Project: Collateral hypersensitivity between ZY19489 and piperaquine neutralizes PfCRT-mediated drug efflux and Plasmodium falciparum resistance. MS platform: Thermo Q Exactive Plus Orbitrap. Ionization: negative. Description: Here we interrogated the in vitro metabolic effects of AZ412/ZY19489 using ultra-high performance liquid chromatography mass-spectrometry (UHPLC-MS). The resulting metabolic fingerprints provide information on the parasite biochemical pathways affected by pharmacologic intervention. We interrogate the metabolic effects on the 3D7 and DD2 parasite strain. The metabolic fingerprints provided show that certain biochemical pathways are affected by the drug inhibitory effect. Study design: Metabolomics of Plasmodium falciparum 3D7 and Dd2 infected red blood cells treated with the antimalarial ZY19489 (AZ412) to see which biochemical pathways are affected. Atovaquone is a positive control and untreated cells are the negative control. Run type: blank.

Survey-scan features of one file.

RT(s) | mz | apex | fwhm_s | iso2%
1272 | 470.397 | 6.3e4 | 22 | -
1272 | 444.309 | 5.8e4 | 8 | -
1272 | 810.531 | 5.2e5 | 77 | -
1272 | 716.525 | 4.5e5 | 85 | 11
1272 | 786.531 | 3.6e5 | 76 | -
1272 | 425.340 | 3.1e5 | 8 | -
1272 | 712.494 | 2.8e5 | 77 | -
1272 | 808.515 | 2.3e5 | 69 | -
1272 | 305.213 | 1.8e5 | 10 | -
1272 | 271.228 | 1.5e5 | 5 | -
1272 | 333.208 | 1.4e5 | 7 | -
1272 | 290.213 | 1.1e5 | 5 | -
1272 | 610.591 | 1.1e5 | 9 | -
1272 | 308.224 | 1.0e5 | 7 | -
1272 | 554.491 | 1.0e5 | 9 | -
1272 | 550.460 | 9.8e4 | 8 | -
1272 | 533.360 | 9.3e4 | 81 | -
1272 | 483.309 | 8.1e4 | 6 | -
1272 | 335.243 | 6.9e4 | 5 | -
1272 | 381.338 | 6.7e4 | 11 | -
1272 | 292.192 | 5.9e4 | 18 | -
1272 | 671.467 | 5.8e4 | 18 | -
1272 | 457.318 | 5.7e4 | 6 | -
1273 | 376.323 | 4.8e5 | 7 | -
1273 | 395.365 | 1.4e5 | 13 | -
1273 | 441.254 | 9.7e4 | 5 | -
1273 | 389.259 | 7.7e4 | 10 | -
1273 | 455.270 | 7.4e4 | 5 | -
1273 | 430.330 | 7.0e4 | 8 | -
1273 | 375.266 | 6.3e4 | 5 | -
1274 | 262.182 | 2.0e5 | 6 | -
1274 | 258.208 | 1.9e5 | 5 | -
1274 | 410.256 | 1.7e5 | 6 | -
1274 | 416.293 | 8.7e4 | 5 | -
1274 | 492.382 | 8.7e4 | 18 | -
1274 | 444.345 | 6.9e4 | 6 | -
1274 | 483.417 | 7.3e4 | 11 | -
1274 | 440.314 | 6.4e4 | 5 | -
1275 | 269.249 | 2.3e5 | 12 | -
1275 | 517.366 | 1.9e5 | 6 | -
1275 | 376.263 | 1.5e5 | 5 | -
1275 | 430.282 | 1.3e5 | 7 | -
1275 | 474.355 | 6.2e4 | 14 | -
1275 | 378.260 | 5.8e4 | 3 | -
1275 | 510.392 | 5.8e4 | 38 | -
1275 | 269.213 | 2.6e5 | 5 | -
1275 | 370.261 | 1.6e5 | 6 | -
1275 | 406.238 | 5.9e4 | 4 | -
1276 | 483.381 | 3.4e5 | 6 | -
1276 | 429.371 | 2.2e5 | 7 | -
1276 | 447.337 | 1.9e5 | 9 | 21
1276 | 374.235 | 1.6e5 | 7 | -
1276 | 418.370 | 1.5e5 | 8 | -
1276 | 451.428 | 9.4e4 | 24 | -
1276 | 295.228 | 8.0e4 | 12 | -
1277 | 454.355 | 1.5e5 | 16 | -
1277 | 475.332 | 1.4e5 | 5 | -
1277 | 394.334 | 1.3e5 | 9 | -
1277 | 417.298 | 7.8e4 | 9 | -
1277 | 463.331 | 6.2e4 | 9 | -
1277 | 565.459 | 5.6e4 | 21 | -
1277 | 403.334 | 1.2e5 | 6 | -
1277 | 297.255 | 1.1e5 | 6 | -
1277 | 391.334 | 6.7e4 | 6 | -
1278 | 499.376 | 4.0e5 | 6 | -
1278 | 440.258 | 1.9e5 | 5 | 32
1278 | 323.190 | 1.5e5 | 5 | -
1278 | 467.277 | 8.8e4 | 5 | -
1278 | 295.203 | 7.4e4 | 10 | -
1278 | 502.351 | 6.3e4 | 4 | -
1278 | 466.366 | 5.9e4 | 23 | -
1278 | 460.308 | 1.6e5 | 5 | -
1278 | 397.381 | 9.5e4 | 6 | -
1278 | 402.287 | 8.1e4 | 38 | -
1278 | 460.376 | 7.0e4 | 6 | -
1278 | 405.285 | 5.6e4 | 5 | -
1279 | 455.422 | 3.1e5 | 9 | -
1279 | 512.444 | 2.8e5 | 11 | -
1279 | 382.261 | 2.1e5 | 6 | -
1279 | 467.386 | 1.7e5 | 10 | -
1279 | 433.357 | 1.4e5 | 7 | -
1279 | 344.281 | 1.4e5 | 6 | -
1279 | 461.324 | 9.2e4 | 9 | -
1279 | 461.378 | 8.9e4 | 10 | -
1279 | 416.303 | 8.9e4 | 6 | -
1279 | 466.318 | 8.9e4 | 12 | -
1279 | 517.440 | 5.7e4 | 6 | -
1280 | 343.297 | 4.0e5 | 6 | -
1280 | 414.315 | 2.0e5 | 6 | -
1280 | 457.366 | 1.7e5 | 34 | -
1280 | 257.213 | 9.4e4 | 8 | -
1280 | 285.244 | 7.7e4 | 13 | -
1280 | 291.197 | 7.3e4 | 5 | -
1280 | 299.213 | 7.3e4 | 5 | -
1280 | 416.313 | 6.8e4 | 5 | -
1280 | 377.282 | 6.2e4 | 39 | -
1280 | 524.408 | 6.1e4 | 36 | -
1280 | 424.344 | 2.7e5 | 6 | -
1280 | 431.314 | 2.3e5 | 6 | -
1280 | 386.271 | 1.5e5 | 6 | -
